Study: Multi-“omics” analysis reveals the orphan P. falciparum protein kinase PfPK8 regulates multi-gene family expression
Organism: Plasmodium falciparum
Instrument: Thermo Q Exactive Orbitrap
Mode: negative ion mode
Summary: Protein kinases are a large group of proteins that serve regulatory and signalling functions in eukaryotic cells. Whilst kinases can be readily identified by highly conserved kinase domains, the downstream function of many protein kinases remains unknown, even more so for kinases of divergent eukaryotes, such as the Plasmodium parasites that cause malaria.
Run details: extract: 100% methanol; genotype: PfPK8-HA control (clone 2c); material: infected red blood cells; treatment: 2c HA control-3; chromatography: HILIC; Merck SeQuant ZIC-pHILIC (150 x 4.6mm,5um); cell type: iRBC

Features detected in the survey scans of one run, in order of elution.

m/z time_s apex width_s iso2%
759.023 950 1.2e5 9 -
520.027 950 8.4e4 6 -
835.936 950 7.7e4 8 -
694.459 950 7.4e4 5 -
172.559 950 6.8e4 10 -
170.022 950 6.6e4 9 -
140.033 950 6.2e4 6 -
133.005 950 6.0e4 6 -
112.972 950 5.9e4 12 -
541.209 950 5.4e4 11 -
377.921 950 5.3e4 11 -
1074.934 950 5.0e4 4 -
140.023 951 1.8e5 7 -
596.943 951 9.9e4 10 -
498.966 951 8.3e4 9 -
694.919 952 1.6e5 14 -
328.115 952 1.1e5 13 -
360.117 952 8.8e4 11 -
339.179 952 8.4e4 18 -
737.962 952 6.1e4 10 -
400.990 952 5.5e4 10 -
112.999 952 5.3e4 24 -
444.102 953 2.1e5 12 -
259.970 953 1.9e5 15 -
334.126 953 1.2e5 12 -
792.895 953 1.1e5 14 -
432.102 953 5.6e4 9 -
357.949 954 1.7e5 14 -
455.925 954 1.7e5 14 -
651.878 954 1.2e5 17 -
890.871 954 6.6e4 15 -
292.958 954 5.7e4 8 -
112.976 955 1.8e5 23 -
140.000 955 1.1e5 7 -
132.868 955 5.0e4 34 -
472.169 956 1.2e5 20 -
553.901 956 9.2e4 17 -
254.913 957 2.2e5 32 -
484.987 958 1.4e5 12 -
308.058 958 6.5e4 64 -
565.141 958 6.4e4 14 -
663.028 959 2.2e5 10 -
252.039 959 1.1e5 64 -
510.858 959 9.3e4 16 -
198.918 959 7.9e4 65 -
761.003 959 7.8e4 8 -
203.067 960 3.0e5 13 -
174.947 960 1.2e5 72 -
782.983 960 9.3e4 10 -
587.029 960 6.8e4 10 -
330.880 960 5.3e4 15 -
873.451 960 5.1e4 27 -
282.020 961 2.8e5 13 -
685.007 961 1.1e5 11 -
428.855 961 7.1e4 14 -
232.903 961 6.1e4 57 -
564.954 962 9.8e4 12 -
152.986 963 1.3e5 15 -
388.184 963 5.5e4 11 -
317.147 964 9.4e4 11 -
505.988 965 4.1e5 23 -
112.977 965 2.0e5 26 -
96.979 965 9.4e4 5 -
444.988 965 8.9e4 10 -
836.961 965 8.8e4 12 -
684.049 965 5.0e4 11 -
738.984 966 2.5e5 11 -
500.972 966 2.2e5 12 -
112.992 966 1.6e5 25 -
415.122 966 6.6e4 13 -
445.104 966 6.1e4 8 -
444.972 966 5.3e4 12 -
307.080 966 5.0e4 85 -
641.007 967 2.3e5 13 -
198.054 967 2.1e5 12 -
317.098 967 1.9e5 13 -
303.961 967 7.6e4 13 -
728.040 967 6.3e4 11 -
760.961 967 6.1e4 11 -
891.113 967 5.7e4 8 -
826.018 967 5.0e4 5 -
239.017 968 4.0e5 13 -
543.030 968 3.8e5 13 6
379.955 968 1.5e5 13 -
415.076 968 1.4e5 12 -
467.035 968 1.0e5 14 -
527.958 968 6.5e4 29 -
401.938 968 6.1e4 12 -
336.994 969 1.1e5 11 -
369.011 969 8.8e4 9 -
630.062 969 8.7e4 8 -
662.984 970 1.7e5 12 -
205.984 970 6.2e4 11 -
112.994 973 1.8e5 26 -
96.976 973 1.1e5 10 -
458.153 973 6.4e4 19 -
112.998 974 9.4e4 6 -
96.978 974 6.2e4 4 -
507.076 974 6.2e4 10 -
158.082 974 5.5e4 605 -
500.236 975 4.2e5 13 7
583.071 975 1.4e5 12 -
598.212 975 1.0e5 13 -
409.099 975 9.0e4 10 -
119.050 975 6.0e4 394 -
485.094 976 1.5e5 12 -
170.022 976 8.1e4 12 -
287.029 976 8.0e4 9 -
147.030 976 6.4e4 79 -
309.011 976 5.0e4 10 -
282.157 977 3.3e5 22 -
380.134 977 9.5e4 19 -
605.052 977 5.9e4 11 -
145.062 977 5.2e4 15 -
440.132 978 2.4e5 13 -
242.115 979 2.2e5 13 -
374.168 979 6.6e4 14 -
380.085 979 6.1e4 12 -
273.014 980 4.5e5 12 -
358.102 980 3.4e5 12 -
294.995 980 1.4e5 11 -
219.563 980 1.1e5 12 -
96.964 980 8.5e4 18 -
456.079 980 7.4e4 12 -
351.079 981 3.0e5 10 -
370.990 981 1.5e5 12 -
88.040 981 7.8e4 24 -
282.107 981 7.6e4 13 -
392.973 981 7.4e4 12 -
197.018 982 1.1e5 11 -
158.010 982 6.5e4 12 -
303.083 983 4.7e5 14 -
627.372 983 8.5e4 14 -
105.936 983 7.8e4 321 -
853.541 983 5.8e4 13 -
401.060 984 2.2e5 14 -
482.010 984 1.1e5 12 -
361.029 984 1.1e5 10 -
273.002 984 1.1e5 15 -
538.096 984 6.1e4 6 -
148.044 984 5.2e4 21 -
384.033 985 1.3e5 11 -
725.109 985 7.5e4 8 -
485.135 985 6.3e4 12 -
319.044 986 3.0e5 23 -
180.522 986 8.9e4 10 -
579.985 986 8.1e4 11 -
285.073 986 6.3e4 10 -
690.259 986 5.7e4 14 -
134.047 987 4.1e5 18 -
397.130 987 3.3e5 16 -
373.066 987 1.2e5 12 -
558.004 987 8.7e4 13 -
259.141 987 8.3e4 13 -
394.059 988 9.9e4 18 -
417.021 988 7.4e4 26 -
840.045 989 2.8e5 13 8
439.096 989 1.4e5 11 -
166.023 989 6.0e4 345 -
296.082 989 5.7e4 14 -
764.049 989 5.5e4 14 -
398.133 990 6.5e4 21 -
862.026 990 5.8e4 13 -
112.977 991 1.8e5 22 -
309.507 991 1.3e5 12 -
178.051 991 5.9e4 13 -
620.017 992 5.2e4 12 -
394.124 993 8.5e4 12 -
349.054 993 6.6e4 20 -
275.144 993 5.0e4 21 -
357.000 994 4.0e5 14 -
378.982 994 7.9e4 11 -
330.107 994 7.8e4 14 -
519.052 994 5.5e4 8 -
232.130 995 4.5e5 13 -
470.118 995 3.8e5 12 4
112.993 995 2.2e5 15 -
185.567 995 8.3e4 13 -
323.147 995 8.1e4 11 -
632.172 995 6.9e4 10 -
492.101 995 6.7e4 13 -
487.306 995 6.6e4 36 -
568.096 995 6.5e4 12 -
454.976 995 6.5e4 13 -
180.952 996 7.1e4 63 -
514.328 998 1.8e5 71 -
282.964 998 1.0e5 12 -
445.015 998 5.9e4 9 -
302.147 998 8.5e4 11 -
375.152 998 8.1e4 11 -
289.115 998 8.0e4 11 -
118.951 999 1.1e5 71 -
96.977 999 6.0e4 19 -
149.009 1000 4.1e5 47 -
338.990 1000 2.4e5 10 -
289.068 1000 1.1e5 11 -
402.011 1002 1.6e5 13 -
262.994 1002 7.1e4 11 -
375.116 1002 5.9e4 15 -
360.972 1002 5.3e4 11 -
96.960 1003 4.7e5 21 -
304.079 1003 1.2e5 13 -
274.141 1004 3.6e5 24 -
300.097 1004 1.0e5 15 -
136.950 1005 9.7e4 65 -
288.084 1005 6.8e4 20 -
275.017 1006 4.2e5 12 -
318.094 1007 1.2e5 13 -
136.962 1007 8.7e4 65 -
447.063 1007 8.0e4 11 -
523.055 1008 2.2e5 13 12
744.084 1008 1.1e5 12 -
545.037 1008 6.1e4 11 -
158.944 1009 6.2e4 44 -
370.054 1009 5.9e4 11 -
436.039 1010 8.2e4 12 -
112.977 1011 1.7e5 17 -
88.988 1011 1.3e5 23 -
598.211 1011 8.5e4 14 -
360.049 1011 7.7e4 12 -
112.989 1012 1.2e5 6 -
275.089 1014 4.5e5 12 -
243.062 1014 3.2e5 11 -
236.023 1014 1.2e5 11 -
112.994 1015 1.9e5 11 -
89.024 1015 1.6e5 5 -
146.046 1015 5.7e4 76 -
96.976 1015 5.2e4 7 -
359.041 1016 2.7e5 11 -
299.016 1016 9.4e4 11 -
219.036 1016 5.8e4 11 -
373.057 1016 5.2e4 9 -
277.034 1017 1.6e5 11 -
229.083 1017 1.1e5 13 -
201.038 1017 9.5e4 12 -
283.055 1017 9.1e4 13 -
281.004 1017 7.9e4 12 -
161.046 1017 7.7e4 25 -
263.038 1017 6.5e4 10 -
505.161 1017 6.4e4 11 -
526.172 1018 9.5e4 11 -
378.978 1018 5.6e4 9 -
775.466 1019 5.1e5 87 14
469.186 1019 7.8e4 50 -
404.044 1019 6.6e4 58 -
483.203 1020 1.2e5 45 -
551.298 1020 9.5e4 42 -
507.087 1020 9.1e4 8 -
96.953 1022 6.2e4 6 -
550.300 1023 3.3e5 43 -
269.039 1023 1.4e5 11 -
112.989 1023 1.3e5 17 -
367.006 1023 9.8e4 4 -
361.100 1023 6.6e4 15 -
217.119 1024 4.3e5 12 -
89.024 1024 1.7e5 9 -
304.079 1024 8.3e4 11 -
393.109 1025 1.2e5 13 -
112.979 1026 1.1e5 6 -
315.097 1026 5.5e4 11 -
112.973 1027 7.0e4 8 -
305.069 1028 4.7e5 12 -
731.097 1028 2.8e5 15 -
89.024 1028 1.7e5 12 -
829.071 1028 1.3e5 15 21
807.089 1028 1.1e5 12 27
634.128 1028 1.0e5 14 -
747.070 1028 7.0e4 13 -
753.078 1030 6.3e4 14 -
655.107 1030 5.3e4 14 -
166.975 1031 3.8e5 12 -
633.126 1031 3.4e5 14 -
264.942 1031 2.6e5 12 -
732.099 1031 9.1e4 14 -
649.099 1031 8.9e4 13 18
88.988 1033 2.2e5 9 -
588.075 1034 6.3e4 13 -
554.124 1035 5.8e4 12 -
88.988 1036 2.9e5 6 -
98.967 1036 6.6e4 13 -
275.017 1038 7.3e4 15 -
186.965 1039 6.9e4 16 -
158.944 1040 6.4e4 15 -
129.019 1042 1.3e5 14 -
216.919 1043 3.3e5 97 -
88.988 1043 3.1e5 12 -
314.896 1043 7.6e4 22 -
238.901 1043 5.9e4 18 -
232.893 1043 5.5e4 80 -
482.961 1044 1.1e5 30 -
89.024 1046 1.9e5 44 -
138.971 1047 2.1e5 15 -
112.975 1047 1.3e5 9 -
116.929 1047 6.8e4 143 -
98.964 1047 5.0e4 7 -
308.047 1048 1.0e5 18 -
434.827 1048 8.4e4 13 -
118.942 1049 5.1e5 47 -
290.968 1049 2.6e5 12 -
194.908 1049 2.0e5 8 -
136.940 1049 1.5e5 30 -
456.808 1049 6.3e4 13 -
234.880 1049 5.4e4 13 -
388.935 1050 1.7e5 10 -
134.916 1050 1.2e5 34 -
314.863 1050 8.9e4 9 -
406.015 1050 5.3e4 15 -
98.956 1051 3.5e5 15 -
336.858 1051 2.3e5 13 -
196.932 1051 1.9e5 12 -
218.905 1051 1.8e5 16 -
195.926 1051 1.5e5 12 -
412.843 1051 1.1e5 11 -
352.832 1051 8.4e4 13 -
98.964 1051 7.7e4 7 -
314.877 1052 3.2e5 12 -
232.883 1052 3.2e5 17 -
112.994 1052 1.9e5 21 -
176.917 1052 9.3e4 10 -
238.890 1052 9.2e4 21 -
330.843 1052 7.5e4 11 -
450.799 1052 5.6e4 12 -
292.894 1052 5.5e4 10 -
194.946 1053 2.7e5 96 -
174.937 1053 8.0e4 21 -
97.959 1053 5.8e4 15 -
88.988 1054 1.9e5 11 -
96.953 1054 1.9e5 16 -
154.966 1054 8.7e4 66 -
96.956 1055 1.4e5 20 -
180.942 1057 6.1e4 33 -
345.214 1058 2.4e5 13 -
152.918 1058 8.6e4 44 -
443.184 1058 5.1e4 12 -
288.987 1060 3.2e5 12 -
452.029 1060 8.3e4 11 -
310.968 1061 1.3e5 11 -
230.999 1061 6.1e4 14 -
111.009 1062 1.7e5 14 -
87.008 1062 8.1e4 14 -
314.896 1062 5.3e4 41 -
474.011 1063 9.2e4 10 -
212.989 1063 8.5e4 10 -
376.044 1064 9.6e4 10 -
213.001 1064 9.3e4 12 -
191.034 1065 1.3e5 16 -
98.967 1065 6.8e4 41 -
112.989 1068 1.4e5 9 -
702.039 1068 8.8e4 12 -
90.971 1068 8.2e4 97 -
203.104 1069 2.3e5 12 -
112.977 1069 2.0e5 8 -
724.023 1069 6.4e4 10 -
317.147 1070 8.6e4 13 -
626.051 1070 5.7e4 12 -
474.195 1071 5.3e4 13 -
402.046 1074 7.1e4 12 -
304.079 1075 1.8e5 12 -
560.037 1075 1.3e5 13 -
88.988 1075 1.1e5 10 -
484.049 1075 8.6e4 15 -
112.993 1076 1.7e5 20 -
230.530 1076 1.4e5 13 -
98.967 1082 5.5e4 6 -
260.125 1083 9.1e4 14 -
520.056 1084 7.9e4 12 -
1030.347 1085 6.0e4 13 13
109.004 1086 3.3e5 144 -
88.988 1086 1.1e5 4 -
444.070 1088 6.9e4 13 -
98.967 1088 6.0e4 5 -
89.024 1089 1.7e5 27 -
277.141 1089 6.6e4 44 -
464.098 1090 1.0e5 12 -
88.988 1091 9.2e4 7 -
98.967 1093 6.2e4 6 -
132.868 1093 5.7e4 55 -
404.131 1093 5.1e4 10 -
302.147 1094 1.7e5 13 -
274.141 1095 1.7e5 12 -
112.994 1096 2.1e5 7 -
112.975 1096 1.1e5 5 -
390.115 1098 1.1e5 14 -
98.967 1099 5.7e4 8 -
112.997 1100 9.9e4 7 -
88.988 1101 9.7e4 7 -
304.061 1101 6.6e4 13 -
320.978 1102 2.8e5 11 -
180.952 1102 6.5e4 184 -
418.950 1102 5.7e4 10 -
112.993 1103 1.2e5 4 -
504.159 1103 6.5e4 14 -
174.947 1103 5.5e4 123 -
376.100 1104 8.3e4 15 -
118.951 1105 1.1e5 207 -
112.994 1107 1.6e5 5 -
98.967 1109 5.5e4 12 -
112.979 1110 1.3e5 7 -
447.137 1112 5.5e4 11 -
216.928 1113 9.9e4 112 -
